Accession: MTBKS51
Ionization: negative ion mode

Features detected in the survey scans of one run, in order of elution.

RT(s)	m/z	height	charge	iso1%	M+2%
808	486.279	1.5e1	-	-	-
808	182.854	1.2e1	-	-	-
808	206.819	1.0e1	-	-	-
808	300.869	5.0e0	-	-	-
809	311.160	1.1e1	-	-	-
809	199.853	1.7e1	-	-	-
809	183.015	1.3e1	-	-	-
811	318.733	1.5e1	-	-	-
811	118.895	7.6e0	-	-	-
811	592.230	6.5e0	-	-	-
811	102.915	6.1e0	-	-	-
812	137.008	2.3e1	-	-	-
812	293.175	8.1e0	-	-	-
812	100.930	4.7e1	-	-	-
812	117.928	2.4e1	-	-	-
812	125.926	7.6e0	-	-	-
813	134.886	5.2e1	-	-	-
813	180.857	1.4e1	-	-	-
813	669.476	8.1e0	-	-	-
813	163.862	1.3e1	-	-	-
813	344.862	5.1e0	-	-	-
814	353.191	9.1e0	-	-	-
814	135.894	9.1e0	-	-	-
814	114.932	9.1e0	-	-	-
814	102.947	9.1e0	-	-	-
814	178.864	9.1e0	-	-	-
815	161.863	1.3e1	-	-	-
815	328.759	9.7e0	-	-	-
815	136.879	4.4e1	-	-	-
815	159.866	1.1e1	-	-	-
816	197.805	3.2e1	-	-	-
816	697.472	9.1e0	-	-	-
816	320.727	1.1e1	-	-	-
817	174.828	4.7e1	-	-	-
817	183.010	1.2e1	-	-	-
817	164.838	8.1e0	-	-	-
817	229.024	5.1e0	-	-	-
818	325.183	1.4e1	-	-	-
818	306.733	7.7e0	-	-	-
818	144.904	5.1e0	-	-	-
819	182.857	1.3e1	-	-	-
819	208.825	1.1e1	-	-	-
819	127.867	8.1e0	-	-	-
820	485.275	4.7e1	-	-	-
820	100.931	4.4e1	-	-	-
820	114.935	1.5e1	-	-	-
820	125.873	1.1e1	-	-	-
820	492.106	8.1e0	-	-	-
820	195.811	2.5e1	-	-	-
820	199.853	1.6e1	-	-	-
820	669.507	1.2e1	-	-	-
821	137.007	2.9e1	-	-	-
821	487.302	7.1e0	-	-	-
821	325.175	1.5e1	-	-	-
821	104.915	7.1e0	-	-	-
822	168.837	5.7e1	-	-	-
822	195.808	3.0e1	-	-	-
822	486.268	1.5e1	-	-	-
822	518.961	7.1e0	-	-	-
822	174.824	3.5e1	-	-	-
823	174.829	4.7e1	-	-	-
823	138.870	2.5e1	-	-	-
823	112.981	1.4e1	-	-	-
823	180.864	1.3e1	-	-	-
823	200.854	9.8e0	-	-	-
824	683.548	8.1e0	-	-	-
824	216.858	7.1e0	-	-	-
825	162.838	2.1e1	-	-	-
825	117.924	2.9e1	-	-	-
825	405.269	2.9e1	-	-	-
826	199.803	2.5e1	-	-	-
826	199.849	1.4e1	-	-	-
826	485.277	4.9e1	-	-	-
826	221.842	4.1e0	-	-	-
828	263.159	3.1e1	-	-	-
828	159.872	1.2e1	-	-	-
828	134.985	5.1e0	-	-	-
828	102.911	5.1e0	-	-	-
828	912.349	4.1e0	-	-	-
829	210.826	8.1e0	-	-	-
829	140.863	5.1e0	-	-	-
829	321.204	7.1e0	-	-	-
830	161.860	1.4e1	-	-	-
830	184.858	8.1e0	-	-	-
830	195.800	1.4e1	-	-	-
830	128.930	8.3e0	-	-	-
831	174.826	4.3e1	-	-	-
831	117.928	2.2e1	-	-	-
831	104.910	8.1e0	-	-	-
831	218.822	7.1e0	-	-	-
831	118.927	1.5e1	-	-	-
832	206.824	7.1e0	-	-	-
832	299.260	4.1e0	-	-	-
833	263.168	3.5e1	-	-	-
833	405.262	3.3e1	-	-	-
833	140.872	9.1e0	-	-	-
833	120.897	4.1e0	-	-	-
834	134.890	5.0e1	-	-	-
834	118.902	7.1e0	-	-	-
834	407.254	6.1e0	-	-	-
835	138.868	2.1e1	-	-	-
835	162.981	5.1e0	-	-	-
835	197.807	3.6e1	-	-	-
835	208.818	9.1e0	-	-	-
836	325.183	2.4e1	-	-	-
836	161.868	1.4e1	-	-	-
836	108.899	4.1e0	-	-	-
836	160.838	1.8e1	-	-	-
836	128.928	6.1e0	-	-	-
837	214.819	7.1e0	-	-	-
838	117.924	2.7e1	-	-	-
838	153.868	9.1e0	-	-	-
839	138.872	2.4e1	-	-	-
839	163.870	8.6e0	-	-	-
839	330.762	5.1e0	-	-	-
839	683.470	5.1e0	-	-	-
839	160.843	1.9e1	-	-	-
840	128.928	8.3e0	-	-	-
840	120.889	4.1e0	-	-	-
840	114.933	1.4e1	-	-	-
841	110.942	6.1e0	-	-	-
841	174.829	4.7e1	-	-	-
841	104.924	4.5e0	-	-	-
843	117.928	3.0e1	-	-	-
843	178.864	1.8e1	-	-	-
843	127.867	8.1e0	-	-	-
843	518.951	6.1e0	-	-	-
843	641.408	7.3e0	-	-	-
844	321.207	1.2e1	-	-	-
844	314.723	1.0e1	-	-	-
845	263.166	3.2e1	-	-	-
845	195.809	2.5e1	-	-	-
845	162.833	1.6e1	-	-	-
845	326.762	1.4e1	-	-	-
845	901.693	8.1e0	-	-	-
846	117.924	3.0e1	-	-	-
846	316.730	1.7e1	-	-	-
846	178.868	1.6e1	-	-	-
846	112.986	1.1e1	-	-	-
846	447.254	9.1e0	-	-	-
846	181.859	5.7e0	-	-	-
847	197.809	2.1e1	-	-	-
847	200.853	2.0e1	-	-	-
847	164.837	7.0e0	-	-	-
847	113.926	1.0e1	-	-	-
847	481.337	5.1e0	-	-	-
848	293.178	1.4e1	-	-	-
848	406.265	1.2e1	-	-	-
848	180.862	1.9e1	-	-	-
848	437.332	9.1e0	-	-	-
848	140.870	9.1e0	-	-	-
848	697.450	8.8e0	-	-	-
849	129.868	5.1e0	-	-	-
849	163.868	1.0e1	-	-	-
849	183.009	8.4e0	-	-	-
850	118.904	1.5e1	-	-	-
850	713.172	1.3e1	-	-	-
850	128.928	8.1e0	-	-	-
850	114.935	1.8e1	-	-	-
850	486.280	1.6e1	-	-	-
850	101.929	1.4e1	-	-	-
852	325.183	3.0e1	-	-	-
852	465.322	1.8e1	-	-	-
852	344.861	6.1e0	-	-	-
852	697.473	1.6e1	-	-	-
852	495.325	1.1e1	-	-	-
853	195.813	2.5e1	-	-	-
853	137.008	2.1e1	-	-	-
853	161.864	1.5e1	-	-	-
853	210.819	9.1e0	-	-	-
854	218.816	9.1e0	-	-	-
854	324.751	1.3e1	-	-	-
855	162.838	2.2e1	-	-	-
857	263.167	3.8e1	-	-	-
857	159.867	1.9e1	-	-	-
857	125.921	1.5e1	-	-	-
857	451.319	1.4e1	-	-	-
857	137.005	2.0e1	-	-	-
857	670.483	6.1e0	-	-	-
858	178.861	1.8e1	-	-	-
858	101.932	1.6e1	-	-	-
858	412.257	7.1e0	-	-	-
859	134.891	5.0e1	-	-	-
859	174.827	4.8e1	-	-	-
859	160.843	1.8e1	-	-	-
859	164.842	7.1e0	-	-	-
860	263.161	4.8e1	-	-	-
860	199.851	2.1e1	-	-	-
860	112.984	1.5e1	-	-	-
860	163.867	1.1e1	-	-	-
860	607.255	2.1e1	-	-	-
861	162.835	1.4e1	-	-	-
861	901.653	1.1e1	-	-	-
861	324.761	9.8e0	-	-	-
863	199.805	1.1e1	-	-	-
863	485.289	3.8e1	-	-	-
864	140.867	1.3e1	-	-	-
864	101.930	1.4e1	-	-	-
865	142.937	5.1e0	-	-	-
865	406.264	1.9e1	-	-	-
